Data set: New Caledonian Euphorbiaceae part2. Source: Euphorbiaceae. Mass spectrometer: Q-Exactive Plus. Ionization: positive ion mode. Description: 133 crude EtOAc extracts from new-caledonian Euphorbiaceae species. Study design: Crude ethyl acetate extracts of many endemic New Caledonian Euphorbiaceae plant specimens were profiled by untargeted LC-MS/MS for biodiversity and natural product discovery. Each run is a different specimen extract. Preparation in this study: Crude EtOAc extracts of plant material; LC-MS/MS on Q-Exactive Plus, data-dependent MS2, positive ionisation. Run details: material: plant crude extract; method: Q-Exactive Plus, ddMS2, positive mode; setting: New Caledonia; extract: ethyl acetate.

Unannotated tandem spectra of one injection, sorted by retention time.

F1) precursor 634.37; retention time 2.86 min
135.0806 100
163.0752 89
123.0805 79
177.0912 79
109.0649 76
149.0960 74
219.1013 71
171.1166 67
151.0753 65
175.0752 61
173.1322 60
165.0910 59
189.0914 58
161.0964 56

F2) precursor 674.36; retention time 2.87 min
674.3588 100
505.2387 8
583.3227 8
584.3309 5
506.2454 4
114.0916 3
153.0185 3
655.3460 2
656.3475 1
312.1164 1
211.0569 1
171.0251 1

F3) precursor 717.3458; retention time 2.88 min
717.3463 100
655.3440 53
637.3337 26
525.3207 19
114.0912 18
673.3508 13
656.3410 12
185.0785 10
523.3005 5
153.0177 4
487.2278 4
657.3173 4
638.3333 3
209.1648 3

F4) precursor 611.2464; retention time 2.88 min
189.0520 100
203.0680 49
217.0832 36
414.1641 31
114.0915 28
413.1547 23
399.1400 17
383.1457 15
611.2443 14
234.0865 9
415.1727 5
228.1591 4
204.0741 4
159.0418 4

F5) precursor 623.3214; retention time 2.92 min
259.0959 100
189.0541 96
207.0645 92
171.1168 91
135.0803 72
177.0908 69
151.0750 62
159.1168 62
121.1011 60
191.0702 60
149.0960 59
147.0439 59
163.0750 59
107.0857 53

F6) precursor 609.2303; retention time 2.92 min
412.1485 100
397.1253 32
394.1377 31
382.1380 23
609.2295 16
413.1526 16
379.1140 9
383.1449 9
411.1409 8
363.1200 8
381.1293 6
114.0914 6
395.1422 5
367.1120 4

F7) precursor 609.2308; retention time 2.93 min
412.1488 100
413.1530 37
394.1382 33
397.1253 31
382.1381 24
383.1436 17
609.2296 13
395.1417 13
114.0916 13
379.1148 11
398.1297 10
411.1409 9
363.1203 8
381.1301 6

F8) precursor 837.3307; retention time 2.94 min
189.0523 100
457.1836 44
444.1734 14
625.2282 13
386.1334 11
443.1682 10
640.2487 8
190.0569 8
205.0470 8
175.0368 8
471.1999 7
458.1882 5
488.2011 4
429.1515 3

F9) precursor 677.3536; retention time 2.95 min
151.0752 100
95.0494 98
171.1167 97
153.0908 97
179.0703 97
209.0804 89
107.0858 81
177.0909 79
271.0808 78
135.0803 71
109.0650 69
69.0705 68
135.0441 66
191.0701 65

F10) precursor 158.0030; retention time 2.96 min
125.0025 100
106.9922 97
128.9507 38
55.9351 31
97.0079 28
78.9975 18
135.9453 18
146.9611 10
115.9642 9
117.9596 7
90.9480 7
153.9557 6
107.9506 6
88.9688 5

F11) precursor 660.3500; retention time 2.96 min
171.1167 100
95.0494 86
151.0752 86
69.0704 77
135.0802 77
123.0441 76
153.0908 76
107.0858 72
121.1012 65
201.1273 65
177.0907 63
159.1168 63
109.0648 63
123.0803 62

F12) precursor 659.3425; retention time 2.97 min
95.0494 100
153.0908 99
171.1164 98
107.0858 88
109.0649 81
121.1013 76
159.1165 75
173.1322 71
209.0804 70
135.0804 69
123.0442 67
177.0904 65
151.0751 64
69.0705 64

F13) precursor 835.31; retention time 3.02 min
205.0468 100
425.1562 38
429.1508 24
415.1355 14
412.1483 8
206.0503 6
426.1603 5
175.0364 5
218.0541 4
249.0736 3
413.1561 3
427.1352 2
455.1655 2
439.1708 2

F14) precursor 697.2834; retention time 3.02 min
425.1564 100
291.1198 69
189.0519 62
411.1411 29
622.2379 28
277.1041 25
607.2133 23
412.1485 22
591.2187 20
697.2816 17
426.1600 15
307.1141 12
262.2524 8
380.1219 8

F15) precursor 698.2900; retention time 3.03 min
425.1564 100
291.1198 75
189.0519 68
426.1595 36
412.1477 30
411.1403 27
277.1038 24
591.2199 23
622.2374 23
607.2147 20
623.2429 15
292.1236 14
592.2243 12
307.1143 10

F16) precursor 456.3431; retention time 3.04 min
114.0914 100
228.1590 35
245.1852 10
341.2422 9
227.1748 8
209.1644 7
358.2698 5
96.0811 5
132.1019 5
340.2594 4
115.0946 4
229.1626 3
113.1075 3
211.1799 3

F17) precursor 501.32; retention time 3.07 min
111.0806 100
123.0805 29
171.1166 29
165.0908 26
139.0752 23
135.0804 17
95.0858 17
173.1323 17
109.1013 17
107.0857 16
97.0651 16
137.0959 15
159.1165 14
183.1166 13

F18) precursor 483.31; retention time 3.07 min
95.0495 100
67.0548 39
123.0805 35
97.0651 34
111.0806 33
171.1164 27
173.1324 26
107.0857 19
159.1167 17
139.0753 16
137.0962 16
135.0805 16
151.1115 15
145.1012 15

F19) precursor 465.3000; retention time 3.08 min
95.0495 100
161.0959 55
67.0548 50
123.0805 40
171.1166 32
159.1166 27
175.1118 27
133.1010 26
107.0857 25
135.0804 24
111.0807 24
97.0651 23
119.0857 22
93.0703 21

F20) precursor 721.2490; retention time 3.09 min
301.0704 100
359.1482 86
313.0704 82
287.0547 73
281.0443 60
63.9773 36
360.1529 18
137.0600 17
167.0695 17
193.0860 15
288.0615 15
295.0962 15
295.0603 15
181.0855 15

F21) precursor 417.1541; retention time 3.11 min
167.0700 100
181.0492 58
191.0700 28
173.0596 22
131.0488 8
163.0750 8
107.0493 5
114.0911 5
205.0857 4
168.0735 4
233.0799 4
137.0598 4
145.0644 3

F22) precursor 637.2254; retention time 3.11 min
440.1441 100
425.1199 29
114.0916 23
410.1309 21
441.1481 15
637.2234 13
69.0702 5
153.0184 4
177.0519 4
395.1097 4
553.5548 4
204.0384 3
148.0059 3
315.7223 3

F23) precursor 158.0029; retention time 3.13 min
106.9922 100
125.0026 97
128.9508 35
97.0079 30
55.9351 28
78.9975 19
135.9453 17
115.9642 10
146.9612 10
117.9596 6
90.9481 6
153.9557 5
88.9688 5
107.9507 5

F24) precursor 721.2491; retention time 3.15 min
359.1487 100
287.0548 93
301.0705 69
137.0597 32
189.0910 29
313.0701 29
360.1548 23
151.0754 22
288.0614 21
167.0704 21
289.0704 20
193.0862 19
295.0963 19
181.0861 18

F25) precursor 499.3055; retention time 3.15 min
111.0807 100
123.0806 36
139.0754 29
135.0805 27
165.0909 26
183.1168 23
159.1168 22
95.0860 21
107.0858 19
109.1014 17
97.0652 17
137.0960 16
369.2070 16
145.1009 16

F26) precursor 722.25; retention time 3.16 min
287.0545 100
359.1490 98
301.0706 62
137.0597 39
288.0600 36
167.0702 36
360.1544 33
189.0909 32
313.0705 32
151.0753 27
289.0684 22
181.0860 22
295.0964 19
267.1008 17

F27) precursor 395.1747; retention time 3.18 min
98.0967 100
311.1166 48
182.1537 15
312.1194 5
99.0998 3
96.0810 3
294.0893 2

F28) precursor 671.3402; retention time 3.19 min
671.3389 100
581.3044 13
505.2430 8
114.0916 4
582.3097 2
106.9181 1
301.8072 1
173.1345 1
58.9904 1
321.0726 1
56.0287 1

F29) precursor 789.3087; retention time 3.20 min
383.1456 100
425.1561 85
369.1300 37
412.1482 37
159.0413 23
411.1406 22
399.1420 21
789.3048 20
382.1366 14
397.1245 12
394.1393 12
577.2000 10
384.1488 9
561.2064 8

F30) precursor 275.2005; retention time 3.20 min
275.2003 100
133.1012 83
119.0856 67
105.0700 60
81.0703 57
147.1165 53
107.0858 45
95.0858 42
91.0546 41
93.0703 41
145.1010 37
67.0549 35
69.0704 32
121.1013 31

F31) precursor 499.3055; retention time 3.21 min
111.0806 100
123.0805 30
139.0751 28
95.0858 25
165.0909 24
183.1165 23
135.0802 22
107.0858 18
109.1012 18
159.1166 16
97.0651 16
145.1008 15
137.0961 15
283.1690 14

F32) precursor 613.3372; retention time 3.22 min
163.0751 100
137.0595 83
191.0704 83
135.0802 80
235.0957 70
217.0855 55
109.0649 53
149.0960 50
187.1116 49
165.0909 49
175.0752 49
189.1271 46
123.0803 46
147.0800 46

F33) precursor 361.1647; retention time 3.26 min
181.0858 100
167.0703 94
161.0597 89
189.0910 88
161.0960 39
157.0648 38
107.0494 38
283.0963 34
163.0753 33
121.0651 26
225.0909 25
129.0700 24
151.0753 23
285.1112 22

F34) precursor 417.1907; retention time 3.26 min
167.0703 100
151.0754 40
217.0859 21
173.0595 15
107.0494 15
195.1015 12
181.0494 12
205.0860 11
145.0648 7
189.0912 7
168.0734 5
191.0705 4
340.1308 4
193.0863 3

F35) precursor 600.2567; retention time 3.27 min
167.0703 100
360.1569 39
357.1333 36
341.1382 32
372.1568 30
340.1304 10
168.0735 5
358.1367 4
311.1272 4
316.1310 4
193.0860 4
328.1302 3
361.1594 3
373.1591 3

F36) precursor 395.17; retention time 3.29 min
98.0967 100
311.1168 47
182.1538 17
312.1202 5
99.1000 4
114.0914 4
96.0811 4
57.0705 2
395.1755 2

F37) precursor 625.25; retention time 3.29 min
189.0521 100
413.1525 78
414.1583 50
412.1475 42
383.1439 34
217.0834 30
625.2552 29
203.0681 28
398.1285 23
395.1404 22
382.1382 18
394.1378 17
114.0915 16
427.1696 16

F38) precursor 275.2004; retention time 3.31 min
275.2002 100
133.1010 85
105.0700 70
147.1166 68
119.0855 56
177.0545 50
81.0703 45
91.0544 43
215.0703 40
107.0857 35
95.0858 29
93.0702 27
69.0703 26
145.1012 24

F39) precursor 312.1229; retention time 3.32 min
175.0387 100
121.0648 46
145.0283 17
163.0387 8
98.0966 7
176.0422 6
93.0701 4
81.0703 3
192.0656 3

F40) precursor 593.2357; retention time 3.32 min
412.1484 100
382.1379 39
397.1246 32
394.1398 30
593.2381 20
413.1525 18
114.0916 14
425.1562 9
367.1146 9
383.1422 9
363.1182 9
411.1411 5
381.1289 5
379.1143 5

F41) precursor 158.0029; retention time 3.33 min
106.9922 100
125.0025 93
128.9507 33
97.0079 26
55.9351 25
78.9975 20
135.9452 16
115.9642 11
146.9611 9
117.9596 7
90.9480 5
153.9556 5
107.9506 5
88.9688 5

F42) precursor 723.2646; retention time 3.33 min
167.0701 100
153.0180 85
193.0857 42
161.0594 31
133.0646 13
181.0859 6
105.0700 5
168.0736 4
189.0907 4
154.0212 3
211.0955 3
194.0896 2

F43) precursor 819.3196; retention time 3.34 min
425.1565 100
189.0520 55
413.1566 53
607.2138 25
411.1411 23
591.2188 20
622.2367 18
399.1408 17
412.1478 16
426.1600 12
380.1230 10
232.0702 7
414.1595 7
623.2434 6

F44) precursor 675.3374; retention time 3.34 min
135.0804 100
153.0909 80
95.0496 75
151.0754 74
177.0910 65
135.0443 64
187.1113 60
123.0805 55
209.0806 54
159.1167 53
109.0650 53
137.0593 52
123.0445 51
121.1012 50

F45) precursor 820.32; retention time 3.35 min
425.1566 100
189.0520 73
413.1562 64
426.1597 40
411.1410 26
412.1467 23
607.2143 23
414.1599 21
622.2354 20
591.2191 17
399.1409 16
608.2181 15
623.2420 14
592.2222 12

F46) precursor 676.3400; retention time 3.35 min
95.0495 100
135.0804 100
153.0906 86
151.0753 80
209.0807 79
123.0804 75
177.0910 73
109.0650 73
135.0442 68
187.1116 65
179.0703 64
159.1165 62
133.1012 59
141.0547 58

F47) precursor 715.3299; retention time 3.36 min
715.3293 100
653.3282 14
523.2988 11
539.2966 8
635.3176 7
262.2527 7
549.2313 5
654.3312 2
671.3436 2
521.2868 2
199.0206 2
425.2310 2
114.0912 1
70.9094 1

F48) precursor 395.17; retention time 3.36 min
98.0968 100
311.1169 48
182.1539 17
312.1193 4
96.0811 3
99.1001 3
294.0904 3

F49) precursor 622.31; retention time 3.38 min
189.0545 100
259.0960 90
233.1166 88
149.0960 80
207.0650 77
187.1112 75
159.1166 69
191.0703 67
135.0802 66
163.0752 64
147.0439 59
161.0598 54
121.0649 47
157.1012 47

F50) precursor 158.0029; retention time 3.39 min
106.9922 100
125.0026 98
128.9508 34
97.0079 31
55.9351 26
78.9975 19
135.9453 16
115.9642 12
146.9612 9
117.9596 7
90.9480 6
107.9506 5
153.9557 5
88.9688 4

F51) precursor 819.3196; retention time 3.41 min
425.1564 100
189.0519 47
413.1562 39
607.2147 24
411.1406 23
591.2188 21
622.2373 20
412.1481 16
399.1409 13
426.1593 12
380.1222 8
623.2424 7
592.2229 7
608.2210 5

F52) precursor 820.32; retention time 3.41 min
425.1565 100
189.0519 67
413.1559 49
426.1597 41
411.1405 25
412.1465 24
607.2146 22
591.2189 19
622.2363 19
414.1599 16
399.1404 15
623.2415 15
608.2158 14
592.2219 12

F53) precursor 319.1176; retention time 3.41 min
135.0439 100
131.0490 57
161.0594 44
175.0752 10
141.0544 10
65.0214 5
125.0233 5
103.0545 5
136.0475 5

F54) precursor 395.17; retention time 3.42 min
98.0967 100
311.1167 50
182.1539 15
312.1208 5
64.9449 5
57.0704 4
96.0810 4
99.0999 3

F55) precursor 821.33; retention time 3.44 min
189.0520 100
426.1609 89
413.1557 88
425.1558 81
427.1690 81
443.1679 79
414.1599 42
412.1462 31
623.2391 30
232.0701 27
399.1384 25
592.2207 25
190.0553 20
608.2145 10

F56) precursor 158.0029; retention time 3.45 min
106.9921 100
125.0025 99
128.9507 32
97.0078 31
55.9350 27
78.9974 19
135.9451 17
115.9641 13
146.9611 9
117.9595 9
90.9480 6
153.9556 6
107.9505 5
88.9688 5

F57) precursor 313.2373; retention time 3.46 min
95.0858 100
63.9942 78
81.0703 72
109.1011 68
121.1011 60
93.0701 49
67.0548 46
107.0855 45
57.0705 39
69.0706 38
71.0861 35
83.0857 32
97.1013 31
135.1166 28

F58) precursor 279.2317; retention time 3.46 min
81.0703 100
95.0858 91
149.0233 86
67.0548 66
109.1013 57
121.1013 38
69.0704 37
107.0856 33
93.0704 30
135.1169 24
123.1171 22
83.0861 21
61.0112 19
79.0547 17

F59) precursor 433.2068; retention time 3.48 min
155.0703 100
111.0444 24
173.0809 20
83.0497 9
217.1070 8
127.0755 7
55.0549 7
156.0735 5
101.0601 3
129.0548 3
83.0861 3
113.0599 2

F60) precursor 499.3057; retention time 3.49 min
111.0807 100
123.0805 35
165.0908 28
97.0651 26
139.0754 25
159.1168 21
95.0859 20
135.0801 20
183.1166 19
137.0958 18
109.1015 17
107.0859 17
95.0495 16
145.1008 15

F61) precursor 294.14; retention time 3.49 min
151.0753 100
177.0909 68
152.0787 19
178.0943 17
109.0651 6
146.0727 6
137.0598 6
215.1064 4
243.1013 4
139.0753 3
121.0649 3
257.1170 2
165.0547 2
201.0909 2

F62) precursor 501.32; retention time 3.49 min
111.0806 100
113.0963 97
95.0859 56
123.0805 44
107.0858 36
112.0843 33
135.0804 32
109.1014 29
97.0650 27
149.0959 26
165.0910 25
159.1166 25
139.0751 24
69.0705 24

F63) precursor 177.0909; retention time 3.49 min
177.0909 100
146.0726 29
121.0649 10
117.0700 6
162.0674 6
147.0807 4
145.0648 3
149.0956 2
128.9510 2
91.0543 2
119.0489 1
121.1012 1
159.0800 1
115.0543 1

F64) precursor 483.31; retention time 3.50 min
95.0495 100
123.0805 93
189.1272 73
147.1169 59
69.0705 58
97.0654 58
107.0859 58
171.1164 52
67.0549 50
121.1013 45
95.0859 44
135.0802 43
159.1166 42
145.1009 42

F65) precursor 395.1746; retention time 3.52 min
98.0966 100
311.1163 53
182.1535 16
114.0913 4
99.0999 4
312.1192 3
81.0699 3

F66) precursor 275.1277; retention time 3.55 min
117.0699 100
91.0545 26
257.1168 13
141.0544 10
125.0232 7
118.0732 6
131.0854 5
179.0852 2

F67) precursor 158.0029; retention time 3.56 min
106.9922 100
125.0025 92
128.9508 31
97.0079 27
55.9351 24
78.9975 19
135.9453 15
115.9642 13
117.9596 8
146.9612 8
74.9380 6
90.9480 5
153.9558 5
107.9506 5

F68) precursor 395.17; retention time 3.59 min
98.0967 100
311.1167 47
182.1536 18
57.0704 4
395.1749 3
99.1001 3
312.1195 3
96.0812 3

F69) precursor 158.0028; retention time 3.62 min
125.0025 100
106.9921 98
128.9507 32
97.0079 31
55.9350 24
78.9974 19
135.9452 15
115.9641 11
146.9611 9
117.9595 8
90.9480 6
153.9556 5
107.9505 4
88.9688 4

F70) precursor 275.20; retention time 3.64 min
133.1011 100
105.0700 96
275.1998 76
119.0857 74
147.1167 71
81.0702 63
91.0544 62
63.9113 56
117.0700 45
131.0855 42
145.1013 40
107.0857 38
93.0699 37
67.0546 36

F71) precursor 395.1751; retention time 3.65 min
98.0966 100
311.1165 49
182.1536 16
294.0909 2

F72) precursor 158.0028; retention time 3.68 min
106.9922 100
125.0026 92
128.9508 29
97.0079 26
55.9351 23
78.9975 18
135.9453 14
115.9643 13
117.9596 9
146.9612 7
90.9481 5
107.9508 5
74.9381 5
153.9556 4

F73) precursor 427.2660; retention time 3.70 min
427.2672 100
93.0703 6
107.0860 5
81.0702 5
119.0855 5
95.0864 5
362.3477 4
67.0545 4
109.1016 4
55.0550 3

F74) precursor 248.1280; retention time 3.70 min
175.0389 100
248.1281 19
145.0284 13
176.0423 7
57.0706 4
163.0388 4
63.9145 4
224.9279 3
192.0650 3
149.0599 3

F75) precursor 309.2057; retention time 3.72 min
111.0442 100
69.0704 19
95.0856 18
99.0442 18
95.0494 18
81.0702 16
97.0649 16
109.1011 16
107.0857 16
93.0701 14
55.0184 13
67.0546 12
55.0547 12
137.0959 11

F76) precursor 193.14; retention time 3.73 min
119.0492 100
120.0524 17
193.1414 12
100.0759 7
72.0449 4

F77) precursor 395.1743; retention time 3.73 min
98.0966 100
311.1165 50
182.1537 15
99.1001 4
312.1193 3
85.0649 3
96.0810 2

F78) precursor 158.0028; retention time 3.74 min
106.9921 100
125.0025 86
128.9507 29
97.0079 26
55.9351 22
78.9975 20
135.9452 13
115.9642 12
117.9596 8
146.9611 6
74.9380 5
90.9480 5
107.9505 5
153.9557 4

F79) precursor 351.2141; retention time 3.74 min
351.2147 100
133.1017 7
273.9250 6
246.9381 6
79.0217 6
114.0917 6
311.9938 5
119.0864 5
95.0857 5
173.1323 5
67.0549 5
89.9966 4

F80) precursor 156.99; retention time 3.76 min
125.0025 100
106.9921 99
115.9641 62
97.0079 31
74.9380 18
78.9974 18
133.9744 10
92.9484 6
126.9553 5
53.9398 3
113.9639 3
72.9376 3
133.9498 3
110.0713 2

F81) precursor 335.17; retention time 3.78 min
289.1068 100
191.0701 73
261.1106 41
290.1098 40
229.0860 35
246.0873 17
230.0920 17
262.1144 16
192.0735 15
239.0701 14
257.0803 11
243.1015 9
165.0550 4
247.0921 4

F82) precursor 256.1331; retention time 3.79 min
105.0338 100
135.0804 83
239.0699 75
227.0700 27
199.0754 13
215.0701 8
197.0595 6
136.0837 5
224.0461 5
106.0370 5
105.0700 5
55.0185 4
225.0544 4
229.0860 3

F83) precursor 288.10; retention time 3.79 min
191.0700 100
229.0856 45
261.1113 31
246.0882 31
239.0698 22
230.0933 17
201.0907 15
215.0697 13
243.1011 13
214.0622 11
257.0804 10
198.0673 9
138.0674 9
228.0777 7

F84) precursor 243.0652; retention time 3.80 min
185.0597 100
213.0547 86
243.0652 69
197.0598 68
225.0546 61
173.0598 57
157.0648 41
175.0390 32
195.0439 28
201.0545 27
141.0699 21
135.0441 20
169.0648 20
167.0492 16

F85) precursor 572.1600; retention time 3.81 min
297.0727 100
298.0768 28
362.7319 5
499.6802 5
79.9386 5

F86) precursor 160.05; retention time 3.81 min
103.0546 100
160.0474 44
104.0579 16
131.0493 12
117.0338 12
118.0370 2
128.9510 2

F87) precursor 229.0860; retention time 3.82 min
199.0754 100
229.0860 78
171.0805 65
197.0598 58
167.0492 24
214.0624 16
169.0647 11
200.0789 11
184.0520 10
139.0542 8
198.0641 8
141.0698 7
172.0841 6
215.0707 5

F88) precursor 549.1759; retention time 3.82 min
159.0438 100
109.0652 10
413.1678 7
161.0591 7
197.0596 7
104.8772 6
150.9652 6
239.0716 6
194.0008 6
121.0632 6

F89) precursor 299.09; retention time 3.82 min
299.0887 100
64.6483 18
258.5218 2
53.3834 2
53.5596 2

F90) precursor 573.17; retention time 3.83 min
299.0889 100
300.0927 11
431.7144 2
135.0442 2
362.2852 2

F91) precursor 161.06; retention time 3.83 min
161.0598 100
131.0493 97
103.0546 19
132.0526 6
104.0579 5
